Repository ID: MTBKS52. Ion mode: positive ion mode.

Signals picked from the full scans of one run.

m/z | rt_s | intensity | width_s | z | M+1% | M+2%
263.237 | 822 | 4.8e1 | 15 | - | - | -
435.246 | 822 | 3.0e1 | 8 | - | - | -
335.135 | 822 | 2.3e1 | 3 | - | - | -
277.215 | 823 | 8.3e1 | 5 | - | - | -
333.133 | 823 | 5.3e1 | 4 | - | - | -
457.228 | 823 | 4.9e1 | 8 | - | - | -
101.069 | 823 | 2.2e1 | 8 | - | - | -
607.250 | 824 | 5.9e1 | 4 | - | - | -
113.014 | 825 | 3.5e1 | 31 | - | - | -
482.318 | 825 | 3.1e1 | 5 | - | - | -
895.420 | 825 | 3.0e1 | 11 | - | - | -
747.431 | 826 | 3.5e1 | 5 | - | - | -
319.290 | 826 | 2.2e1 | 3 | - | - | -
545.375 | 826 | 3.5e1 | 3 | - | - | -
840.501 | 826 | 2.8e1 | 5 | 1 | 27 | -
617.416 | 826 | 2.0e1 | 4 | - | - | -
491.166 | 827 | 3.0e1 | 17 | - | - | -
599.405 | 827 | 2.6e1 | 3 | - | - | -
691.396 | 827 | 2.4e1 | 6 | - | - | -
143.960 | 828 | 4.5e1 | 16 | - | - | -
280.265 | 829 | 3.3e1 | 5 | - | - | -
435.244 | 829 | 2.1e1 | 5 | - | - | -
143.963 | 830 | 4.9e1 | 7 | - | - | -
243.883 | 830 | 3.4e1 | 8 | - | - | -
141.985 | 831 | 4.0e1 | 11 | - | - | -
429.315 | 831 | 2.8e1 | 3 | - | - | -
184.987 | 832 | 5.9e1 | 7 | - | - | -
691.391 | 833 | 2.7e1 | 5 | - | - | -
182.961 | 834 | 2.6e1 | 7 | - | - | -
245.884 | 835 | 2.0e1 | 6 | - | - | -
141.983 | 835 | 4.6e1 | 17 | - | - | -
101.070 | 836 | 2.5e1 | 6 | - | - | -
140.994 | 837 | 3.9e1 | 18 | - | - | -
115.964 | 837 | 3.6e1 | 42 | - | - | -
508.338 | 838 | 3.1e1 | 4 | - | - | -
243.886 | 838 | 3.6e1 | 6 | - | - | -
145.955 | 839 | 3.0e1 | 10 | - | - | -
600.419 | 839 | 7.4e1 | 5 | - | - | -
895.405 | 839 | 3.1e1 | 9 | - | - | -
633.409 | 840 | 7.3e1 | 4 | 1 | 42 | -
617.419 | 840 | 6.7e1 | 4 | 1 | 45 | -
435.263 | 840 | 2.3e1 | 5 | - | - | -
599.404 | 840 | 7.9e1 | 5 | - | - | -
616.409 | 840 | 5.1e1 | 4 | - | - | -
550.387 | 840 | 5.0e1 | 4 | - | - | -
352.324 | 840 | 2.5e1 | 5 | 1 | 39 | -
649.408 | 840 | 2.2e1 | 3 | - | - | -
839.497 | 841 | 5.7e1 | 46 | - | - | -
429.258 | 841 | 2.5e1 | 6 | - | - | -
184.985 | 841 | 6.8e1 | 12 | - | - | -
457.230 | 841 | 3.3e1 | 4 | - | - | -
142.990 | 841 | 2.1e1 | 3 | - | - | -
243.883 | 842 | 4.2e1 | 3 | 1 | 20 | -
113.013 | 842 | 2.8e1 | 7 | - | - | -
186.982 | 842 | 2.9e1 | 5 | - | - | -
141.980 | 843 | 4.3e1 | 4 | - | - | -
186.979 | 843 | 3.0e1 | 8 | - | - | -
245.226 | 844 | 7.3e1 | 4 | - | - | -
140.993 | 844 | 3.8e1 | 4 | - | - | -
356.288 | 844 | 2.9e1 | 4 | - | - | -
411.206 | 844 | 2.8e1 | 3 | - | - | -
206.099 | 844 | 2.1e1 | 4 | - | - | -
182.966 | 845 | 3.2e1 | 7 | - | - | -
142.990 | 847 | 2.1e1 | 9 | - | - | -
840.508 | 848 | 2.1e1 | 6 | 1 | 76 | -
491.175 | 848 | 2.1e1 | 7 | - | - | -
223.168 | 848 | 3.0e1 | 4 | - | - | -
261.220 | 849 | 8.3e1 | 5 | - | - | -
333.150 | 849 | 6.9e1 | 4 | - | - | -
243.211 | 849 | 4.2e1 | 2 | - | - | -
610.364 | 849 | 5.9e1 | 3 | - | - | -
332.146 | 849 | 3.5e1 | 3 | - | - | -
235.169 | 849 | 3.3e1 | 3 | - | - | -
339.146 | 849 | 3.2e1 | 3 | - | - | -
123.117 | 849 | 2.8e1 | 2 | - | - | -
109.099 | 849 | 2.7e1 | 4 | - | - | -
309.105 | 849 | 2.1e1 | 4 | - | - | -
895.427 | 850 | 2.9e1 | 8 | - | - | -
225.042 | 850 | 2.8e1 | 4 | - | - | -
184.987 | 852 | 5.7e1 | 4 | - | - | -
245.876 | 852 | 2.5e1 | 8 | - | - | -
112.516 | 852 | 3.5e1 | 40 | - | - | -
487.343 | 852 | 2.6e1 | 5 | - | - | -
336.263 | 852 | 2.6e1 | 3 | - | - | -
707.401 | 852 | 2.0e1 | 4 | - | - | -
335.254 | 853 | 9.3e1 | 5 | - | - | -
813.384 | 853 | 6.8e1 | 6 | - | - | -
693.451 | 853 | 6.1e1 | 8 | 1 | 40 | -
385.687 | 853 | 4.7e1 | 3 | 2 | 39 | -
756.513 | 853 | 3.5e1 | 4 | - | - | -
284.908 | 853 | 2.1e1 | 5 | - | - | -
815.396 | 853 | 3.3e1 | 6 | - | - | -
498.315 | 854 | 4.8e1 | 5 | - | - | -
739.423 | 854 | 4.7e1 | 7 | 2 | 124 | -
740.940 | 854 | 2.5e1 | 3 | - | - | -
764.381 | 854 | 2.0e1 | 5 | - | - | -
649.405 | 855 | 4.5e1 | 9 | - | - | -
335.149 | 856 | 3.0e1 | 3 | - | - | -
769.381 | 856 | 2.3e1 | 8 | - | - | -
374.298 | 856 | 3.2e1 | 3 | - | - | -
182.962 | 856 | 2.9e1 | 10 | - | - | -
385.189 | 857 | 7.2e1 | 7 | 2 | 37 | -
767.393 | 857 | 5.9e1 | 5 | - | - | -
352.321 | 857 | 4.7e1 | 5 | - | - | -
353.269 | 857 | 3.7e1 | 3 | - | - | -
186.988 | 857 | 2.9e1 | 4 | - | - | -
840.499 | 857 | 2.4e1 | 6 | 1 | 42 | -
142.994 | 857 | 2.1e1 | 7 | - | - | -
573.388 | 857 | 9.6e1 | 5 | - | - | -
813.394 | 857 | 6.0e1 | 4 | - | - | -
417.245 | 857 | 3.5e1 | 12 | - | - | -
768.379 | 857 | 2.7e1 | 4 | - | - | -
598.396 | 858 | 4.6e1 | 5 | - | - | -
655.394 | 858 | 4.3e1 | 4 | - | - | -
365.246 | 858 | 3.3e1 | 5 | - | - | -
632.403 | 858 | 2.7e1 | 7 | - | - | -
381.243 | 858 | 2.3e1 | 5 | - | - | -
673.422 | 858 | 9.3e1 | 4 | - | - | -
597.394 | 858 | 5.2e1 | 6 | - | - | -
317.209 | 858 | 5.2e1 | 3 | - | - | -
604.397 | 858 | 4.5e1 | 3 | - | - | -
167.105 | 858 | 3.8e1 | 4 | - | - | -
631.399 | 858 | 3.3e1 | 5 | - | - | -
343.228 | 858 | 2.9e1 | 3 | - | - | -
181.120 | 858 | 2.7e1 | 3 | - | - | -
639.396 | 859 | 4.2e1 | 4 | - | - | -
660.448 | 859 | 3.1e1 | 4 | - | - | -
395.261 | 859 | 2.0e1 | 5 | - | - | -
184.986 | 859 | 6.5e1 | 18 | - | - | -
142.988 | 860 | 2.0e1 | 4 | - | - | -
702.459 | 860 | 2.1e1 | 7 | - | - | -
245.880 | 860 | 2.0e1 | 4 | - | - | -
284.912 | 860 | 1.9e1 | 7 | - | - | -
839.484 | 861 | 3.6e1 | 6 | - | - | -
223.988 | 861 | 2.1e1 | 11 | - | - | -
243.885 | 862 | 4.8e1 | 27 | - | - | -
186.980 | 862 | 3.6e1 | 8 | - | - | -
145.955 | 862 | 2.6e1 | 16 | - | - | -
100.011 | 863 | 2.0e1 | 18 | - | - | -
139.989 | 863 | 8.9e1 | 97 | - | - | -
337.276 | 863 | 2.6e1 | 10 | - | - | -
861.476 | 864 | 2.1e1 | 6 | - | - | -
140.995 | 865 | 4.9e1 | 20 | - | - | -
141.983 | 866 | 4.9e1 | 18 | - | - | -
599.409 | 866 | 2.8e1 | 11 | - | - | -
115.967 | 867 | 2.8e1 | 14 | - | - | -
633.409 | 867 | 2.5e1 | 3 | - | - | -
839.498 | 867 | 3.6e1 | 7 | - | - | -
617.411 | 867 | 3.2e1 | 4 | - | - | -
312.264 | 868 | 3.8e1 | 3 | - | - | -
506.249 | 868 | 9.4e1 | 5 | - | - | -
764.460 | 868 | 2.0e1 | 3 | - | - | -
101.070 | 869 | 2.7e1 | 17 | - | - | -
352.319 | 869 | 4.4e1 | 4 | - | - | -
369.183 | 869 | 3.1e1 | 3 | - | - | -
302.975 | 869 | 3.0e1 | 4 | - | - | -
613.213 | 869 | 2.8e1 | 10 | - | - | -
641.115 | 869 | 2.3e1 | 7 | - | - | -
271.591 | 870 | 2.6e1 | 4 | - | - | -
506.473 | 871 | 1.9e1 | 7 | - | - | -
182.963 | 871 | 3.0e1 | 8 | - | - | -
482.467 | 871 | 2.0e1 | 7 | - | - | -
680.481 | 872 | 7.2e1 | 3 | - | - | -
542.186 | 872 | 3.7e1 | 4 | - | - | -
615.405 | 872 | 2.3e1 | 2 | - | - | -
578.190 | 872 | 3.6e1 | 15 | - | - | -
758.503 | 872 | 2.8e1 | 7 | - | - | -
540.678 | 872 | 2.0e1 | 4 | - | - | -
502.217 | 873 | 5.7e1 | 13 | - | - | -
503.218 | 873 | 3.6e1 | 9 | - | - | -
271.595 | 873 | 3.5e1 | 8 | - | - | -
543.193 | 873 | 2.9e1 | 2 | - | - | -
1024.442 | 873 | 2.6e1 | 5 | - | - | -
493.210 | 873 | 2.2e1 | 5 | - | - | -
550.534 | 873 | 2.1e1 | 6 | - | - | -
528.321 | 874 | 2.7e1 | 5 | - | - | -
592.569 | 874 | 2.1e1 | 7 | - | - | -
947.525 | 874 | 5.5e1 | 9 | - | - | -
512.219 | 874 | 3.6e1 | 6 | 2 | 65 | -
1009.494 | 874 | 3.2e1 | 9 | - | - | -
182.966 | 874 | 2.3e1 | 6 | - | - | -
271.094 | 875 | 9.5e1 | 4 | - | - | -
1021.457 | 875 | 9.3e1 | 13 | - | - | -
511.221 | 875 | 6.7e1 | 11 | 2 | 56 | -
502.715 | 875 | 4.1e1 | 5 | - | - | -
733.437 | 875 | 2.5e1 | 5 | - | - | -
580.589 | 875 | 2.1e1 | 4 | - | - | -
1019.441 | 875 | 2.1e1 | 6 | - | - | -
538.185 | 875 | 2.1e1 | 4 | - | - | -
988.523 | 875 | 6.1e1 | 5 | 1 | 60 | -
1022.447 | 875 | 5.2e1 | 13 | - | - | -
302.974 | 875 | 4.1e1 | 5 | - | - | -
271.592 | 875 | 3.6e1 | 10 | 2 | 56 | -
243.883 | 875 | 3.6e1 | 9 | - | - | -
291.606 | 875 | 3.3e1 | 13 | - | - | -
687.118 | 875 | 3.0e1 | 4 | - | - | -
1023.447 | 876 | 5.8e1 | 6 | - | - | -
536.184 | 876 | 3.7e1 | 12 | - | - | -
537.188 | 876 | 3.5e1 | 8 | - | - | -
1009.507 | 876 | 2.7e1 | 7 | 1 | 75 | -
948.528 | 876 | 2.6e1 | 10 | - | - | -
527.231 | 877 | 4.4e1 | 10 | - | - | -
512.229 | 877 | 3.6e1 | 6 | - | - | -
685.124 | 877 | 3.2e1 | 9 | - | - | -
493.217 | 877 | 2.1e1 | 3 | - | - | -
467.264 | 877 | 7.4e1 | 22 | - | - | -
640.120 | 877 | 2.7e1 | 7 | - | - | -
502.725 | 877 | 2.3e1 | 3 | - | - | -
290.607 | 878 | 7.1e1 | 13 | - | - | -
608.610 | 878 | 2.1e1 | 5 | - | - | -
1023.461 | 878 | 5.3e1 | 7 | - | - | -
1043.444 | 878 | 2.4e1 | 7 | - | - | -
433.234 | 879 | 4.6e1 | 14 | - | - | -
543.183 | 879 | 2.9e1 | 8 | - | - | -
508.483 | 879 | 2.1e1 | 8 | - | - | -
1043.429 | 879 | 2.0e1 | 4 | - | - | -
588.240 | 879 | 4.9e1 | 2 | - | - | -
388.134 | 879 | 3.7e1 | 3 | - | - | -
725.373 | 879 | 3.3e1 | 4 | - | - | -
1101.566 | 879 | 3.2e1 | 4 | - | - | -
639.318 | 880 | 8.8e1 | 3 | - | - | -
1318.652 | 880 | 7.3e1 | 3 | - | - | -
668.351 | 880 | 5.5e1 | 3 | - | - | -
721.371 | 880 | 4.4e1 | 2 | - | - | -
734.432 | 880 | 3.6e1 | 5 | - | - | -
1173.685 | 880 | 2.3e1 | 3 | - | - | -
528.333 | 880 | 2.3e1 | 3 | - | - | -
522.499 | 880 | 2.2e1 | 4 | - | - | -
497.306 | 880 | 7.2e1 | 10 | - | - | -
617.416 | 880 | 5.9e1 | 5 | 1 | 53 | -
691.440 | 880 | 5.0e1 | 7 | - | - | -
302.978 | 880 | 3.6e1 | 3 | - | - | -
615.414 | 880 | 2.8e1 | 5 | - | - | -
1247.636 | 880 | 2.7e1 | 5 | - | - | -
310.097 | 880 | 2.4e1 | 2 | - | - | -
599.408 | 881 | 4.9e1 | 4 | - | - | -
367.623 | 881 | 3.8e1 | 4 | 2 | 51 | -
354.332 | 881 | 2.7e1 | 5 | - | - | -
337.271 | 881 | 2.4e1 | 4 | - | - | -
522.508 | 881 | 2.3e1 | 7 | - | - | -
911.312 | 881 | 2.1e1 | 2 | - | - | -
625.321 | 881 | 6.4e1 | 5 | 2 | 40 | -
547.396 | 881 | 6.1e1 | 5 | - | - | -
383.181 | 881 | 5.9e1 | 9 | 2 | 53 | -
624.313 | 881 | 4.8e1 | 6 | 2 | 102 | -
665.350 | 881 | 4.7e1 | 6 | - | - | -
600.414 | 881 | 4.7e1 | 5 | - | - | -
639.113 | 881 | 4.2e1 | 4 | 1 | 51 | -
839.510 | 881 | 2.1e1 | 4 | - | - | -
705.381 | 882 | 4.5e1 | 6 | 1 | 38 | -
384.182 | 882 | 3.8e1 | 6 | - | - | -
269.176 | 882 | 3.5e1 | 3 | - | - | -
633.408 | 882 | 3.2e1 | 4 | - | - | -
580.572 | 882 | 2.2e1 | 5 | 1 | 51 | -
510.492 | 882 | 2.1e1 | 6 | - | - | -
618.588 | 882 | 2.3e1 | 13 | - | - | -
594.586 | 882 | 2.2e1 | 5 | - | - | -
641.105 | 883 | 2.9e1 | 4 | - | - | -
987.503 | 883 | 4.2e1 | 5 | - | - | -
538.529 | 884 | 2.4e1 | 7 | - | - | -
550.533 | 884 | 2.3e1 | 4 | - | - | -
548.521 | 884 | 2.0e1 | 7 | - | - | -
141.984 | 884 | 4.6e1 | 17 | - | - | -
483.274 | 885 | 4.6e1 | 2 | - | - | -
967.549 | 885 | 3.1e1 | 16 | - | - | -
767.460 | 885 | 3.0e1 | 6 | - | - | -
537.186 | 885 | 2.2e1 | 4 | - | - | -
743.431 | 885 | 7.8e1 | 5 | 1 | 36 | -
485.278 | 885 | 3.5e1 | 4 | - | - | -
534.503 | 885 | 2.9e1 | 5 | - | - | -
510.502 | 885 | 2.8e1 | 5 | - | - | -
142.991 | 885 | 2.2e1 | 7 | - | - | -
590.566 | 885 | 2.0e1 | 8 | - | - | -
674.426 | 886 | 4.3e1 | 11 | - | - | -
692.442 | 886 | 2.5e1 | 11 | - | - | -
753.446 | 886 | 2.3e1 | 12 | - | - | -
140.994 | 886 | 4.6e1 | 7 | - | - | -
754.493 | 886 | 2.6e1 | 5 | - | - | -
284.907 | 886 | 2.1e1 | 13 | - | - | -
530.386 | 887 | 7.1e1 | 5 | - | - | -
594.596 | 887 | 2.7e1 | 5 | - | - | -
480.449 | 887 | 2.2e1 | 7 | - | - | -
506.468 | 887 | 2.1e1 | 4 | - | - | -
673.422 | 887 | 9.0e1 | 4 | - | - | -
989.535 | 888 | 2.9e1 | 8 | - | - | -
145.953 | 888 | 2.5e1 | 10 | - | - | -
143.960 | 888 | 6.9e1 | 41 | - | - | -
145.958 | 888 | 2.9e1 | 11 | - | - | -
531.387 | 888 | 2.8e1 | 3 | - | - | -
508.473 | 889 | 3.0e1 | 5 | - | - | -
140.996 | 889 | 5.0e1 | 10 | - | - | -
186.978 | 889 | 3.0e1 | 6 | - | - | -
633.413 | 889 | 2.3e1 | 4 | - | - | -
526.532 | 890 | 2.7e1 | 4 | - | - | -
546.496 | 890 | 2.5e1 | 9 | - | - | -
606.594 | 890 | 2.4e1 | 3 | - | - | -
590.555 | 890 | 2.1e1 | 7 | - | - | -
492.455 | 890 | 1.9e1 | 9 | - | - | -
566.551 | 890 | 2.9e1 | 5 | - | - | -
494.475 | 890 | 2.6e1 | 9 | - | - | -
554.553 | 890 | 2.5e1 | 4 | - | - | -
594.600 | 890 | 2.4e1 | 6 | - | - | -
492.443 | 891 | 2.7e1 | 4 | - | - | -
634.621 | 891 | 2.7e1 | 11 | - | - | -
510.493 | 891 | 2.7e1 | 4 | - | - | -
604.576 | 891 | 2.4e1 | 5 | - | - | -
144.986 | 891 | 2.0e1 | 4 | - | - | -
284.912 | 891 | 3.6e1 | 7 | - | - | -
522.493 | 891 | 3.1e1 | 9 | - | - | -
552.540 | 891 | 2.7e1 | 6 | - | - | -
482.472 | 891 | 2.1e1 | 6 | - | - | -
542.201 | 892 | 4.7e1 | 5 | - | - | -
560.522 | 892 | 2.2e1 | 8 | - | - | -
243.883 | 892 | 7.0e1 | 4 | - | - | -
617.419 | 892 | 3.3e1 | 6 | - | - | -
223.988 | 892 | 2.5e1 | 8 | - | - | -
596.604 | 892 | 2.4e1 | 8 | - | - | -
641.132 | 892 | 2.4e1 | 6 | - | - | -
989.505 | 892 | 2.3e1 | 5 | - | - | -
568.564 | 892 | 2.3e1 | 7 | - | - | -
574.528 | 892 | 2.1e1 | 6 | - | - | -
606.582 | 893 | 2.6e1 | 3 | - | - | -
576.547 | 893 | 2.2e1 | 5 | - | - | -
271.093 | 893 | 2.2e1 | 3 | - | - | -
609.196 | 893 | 2.1e1 | 4 | - | - | -
623.621 | 893 | 2.1e1 | 5 | - | - | -
600.413 | 893 | 4.4e1 | 6 | - | - | -
599.405 | 893 | 4.0e1 | 11 | - | - | -
522.502 | 893 | 3.3e1 | 8 | - | - | -
496.480 | 893 | 3.0e1 | 8 | - | - | -
594.589 | 893 | 2.6e1 | 4 | - | - | -
492.455 | 893 | 2.1e1 | 5 | - | - | -
564.544 | 894 | 2.6e1 | 7 | - | - | -
633.422 | 894 | 2.5e1 | 3 | - | - | -
580.210 | 894 | 2.5e1 | 9 | - | - | -
753.441 | 894 | 2.3e1 | 4 | - | - | -
546.503 | 894 | 2.7e1 | 4 | - | - | -
529.243 | 895 | 3.4e1 | 5 | - | - | -
568.576 | 895 | 2.9e1 | 4 | - | - | -
767.443 | 895 | 2.7e1 | 9 | - | - | -
546.491 | 895 | 2.6e1 | 6 | - | - | -
590.565 | 895 | 2.6e1 | 4 | - | - | -
506.468 | 895 | 2.5e1 | 4 | - | - | -
622.630 | 896 | 2.5e1 | 3 | - | - | -
494.465 | 896 | 2.3e1 | 5 | - | - | -
509.481 | 896 | 2.0e1 | 8 | - | - | -
709.096 | 896 | 2.0e1 | 4 | - | - | -
450.264 | 896 | 2.0e1 | 5 | - | - | -
314.277 | 897 | 9.1e1 | 2 | - | - | -
142.987 | 897 | 3.3e1 | 8 | - | - | -
564.548 | 897 | 2.8e1 | 5 | - | - | -
606.585 | 897 | 3.0e1 | 4 | - | - | -
682.160 | 897 | 2.6e1 | 7 | - | - | -
468.270 | 897 | 2.4e1 | 12 | - | - | -
186.977 | 898 | 3.8e1 | 5 | - | - | -
580.198 | 898 | 2.9e1 | 9 | - | - | -
582.230 | 898 | 2.7e1 | 5 | - | - | -
634.629 | 898 | 2.5e1 | 8 | - | - | -
506.262 | 898 | 2.4e1 | 2 | - | - | -
302.976 | 898 | 9.0e1 | 18 | - | - | -
510.499 | 898 | 4.3e1 | 10 | - | - | -
647.439 | 898 | 2.6e1 | 4 | 1 | 60 | -
632.602 | 898 | 2.2e1 | 11 | - | - | -
543.196 | 899 | 8.6e1 | 22 | 1 | 29 | -
429.264 | 899 | 3.2e1 | 5 | - | - | -
532.485 | 899 | 2.7e1 | 4 | - | - | -
616.408 | 899 | 2.6e1 | 7 | - | - | -
616.590 | 899 | 2.6e1 | 8 | - | - | -
526.523 | 899 | 2.4e1 | 9 | - | - | -
642.470 | 899 | 2.4e1 | 11 | - | - | -
1013.519 | 899 | 2.3e1 | 3 | - | - | -
715.204 | 899 | 2.1e1 | 4 | - | - | -
731.436 | 899 | 2.0e1 | 3 | - | - | -
512.517 | 899 | 2.0e1 | 5 | - | - | -
141.983 | 899 | 7.2e1 | 10 | - | - | -
687.131 | 899 | 2.9e1 | 6 | - | - | -
615.404 | 899 | 2.7e1 | 2 | - | - | -
775.427 | 899 | 2.4e1 | 5 | - | - | -
263.237 | 900 | 7.8e1 | 5 | - | - | -
790.519 | 900 | 4.4e1 | 4 | - | - | -
304.970 | 900 | 4.1e1 | 11 | - | - | -
576.548 | 900 | 3.7e1 | 6 | - | - | -
536.510 | 900 | 3.0e1 | 7 | - | - | -
482.467 | 900 | 3.0e1 | 7 | - | - | -
639.396 | 900 | 2.8e1 | 5 | - | - | -
449.260 | 900 | 6.2e1 | 33 | - | - | -
529.246 | 900 | 6.0e1 | 7 | - | - | -
969.559 | 900 | 3.8e1 | 15 | - | - | -
340.159 | 900 | 3.5e1 | 3 | - | - | -
562.533 | 900 | 3.3e1 | 4 | - | - | -
566.564 | 900 | 3.3e1 | 12 | - | - | -
634.615 | 900 | 3.2e1 | 6 | - | - | -
568.586 | 900 | 2.7e1 | 6 | - | - | -
117.959 | 900 | 2.5e1 | 8 | - | - | -
511.505 | 900 | 2.1e1 | 5 | - | - | -
621.611 | 900 | 1.9e1 | 5 | - | - | -
599.408 | 901 | 4.2e1 | 4 | - | - | -
498.492 | 901 | 2.0e1 | 5 | - | - | -
467.273 | 901 | 8.3e1 | 28 | - | - | -
485.282 | 901 | 7.5e1 | 25 | - | - | -
